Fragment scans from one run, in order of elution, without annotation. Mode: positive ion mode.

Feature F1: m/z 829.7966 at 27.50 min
813.7852 23
812.8011 74
571.3853 370
570.6833 999
570.0818 162
524.4511 136
523.5363 588

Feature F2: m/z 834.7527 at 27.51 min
834.7440 569
593.4191 153
592.4805 999
577.4639 11
575.5182 19
571.5283 21
570.5336 136
561.4773 22
546.3989 46
545.4495 312
537.4987 24
523.4649 43

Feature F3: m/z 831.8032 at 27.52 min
592.4474 61
591.4308 17
572.0032 999
570.9850 647
546.1795 16
526.7457 35
525.7184 261
524.8851 583
524.1105 326
523.4870 62

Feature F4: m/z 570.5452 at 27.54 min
570.5388 999
514.6115 24
496.4757 69
328.2996 127
299.2322 168
273.1035 20
272.2724 697
271.3186 59
254.3007 165
225.1815 330
207.2343 30
172.1794 26
163.0866 16
158.1261 21
153.0757 19
151.1167 31
149.0981 42
137.0659 45
135.1148 80
125.0429 22
123.0539 35
121.0695 30

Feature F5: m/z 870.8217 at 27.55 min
853.7463 999
852.8936 593
851.6326 301
770.7886 128
769.7222 378
743.7248 131
712.9355 120
710.7958 121
683.5292 164
616.7169 236
614.6487 126
604.4312 171
600.6124 448
599.5367 291
597.4805 384
575.6395 356
573.4730 168
549.3663 146
486.3570 156
384.3828 120
317.2065 140
293.1411 194

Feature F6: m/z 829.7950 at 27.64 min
813.7056 71
571.5145 999
570.5878 531
569.7308 27
524.4459 387
523.4590 211

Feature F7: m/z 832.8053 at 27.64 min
815.7085 117
814.5092 11
604.5558 12
591.5566 18
576.5278 18
573.5176 868
572.5309 999
571.5251 500
570.5594 101
526.4398 286
525.4540 439
524.4361 253
523.4187 59

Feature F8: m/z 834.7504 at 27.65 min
834.7589 846
593.5014 38
592.5427 999
591.7421 49
574.6255 13
573.5736 18
570.5393 121
546.4832 24
545.4556 324
523.4882 37

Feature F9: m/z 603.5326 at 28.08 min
603.5295 925
585.5312 16
547.4734 47
529.4683 174
511.5491 25
339.2585 329
337.3633 15
323.2502 38
321.2941 226
319.2515 31
265.2356 999
263.2394 30
247.2249 233
191.1085 23
177.1232 34
165.2122 39
163.0995 51
153.0899 22
151.1285 35
149.0622 78
137.1826 17
135.0463 94

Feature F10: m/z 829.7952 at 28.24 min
573.4835 20
570.5471 999
569.5407 11
551.5023 34
524.4758 14
523.4715 473
299.2580 29
272.2966 76
254.2858 26
225.2211 105
207.2094 10
149.1319 10
137.1322 16
135.1166 23
123.1166 37
121.1011 22
111.1168 16
109.1010 47
97.1010 15
95.0852 71

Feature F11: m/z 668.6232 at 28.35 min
651.4874 347
650.4552 318
633.4251 58
626.4778 40
613.3662 58
612.4930 56
609.3666 131
608.3579 98
590.5388 38
581.3513 95
577.4916 47
576.4240 65
539.2475 41
536.3438 54
524.2984 37
496.3528 42
371.3032 767
370.3297 999
369.2822 552
311.2723 148
288.3559 49
218.0701 39

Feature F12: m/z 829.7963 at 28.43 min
570.5467 999
523.4711 427
299.2573 20
272.2961 74
254.2857 21
225.2210 102
151.1480 11
149.1324 12
137.1324 16
135.1166 21
125.1321 10
123.1166 26
121.1010 20
111.1169 15
109.1009 50
97.1009 18
95.0852 64

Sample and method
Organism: Homo sapiens
Instrument: LTQ Velos ETD
Sample: method: lipidomics LC-MS/MS positive mode; material: cerebrospinal fluid; clinical group: undiagnosed disease patient or family member
Data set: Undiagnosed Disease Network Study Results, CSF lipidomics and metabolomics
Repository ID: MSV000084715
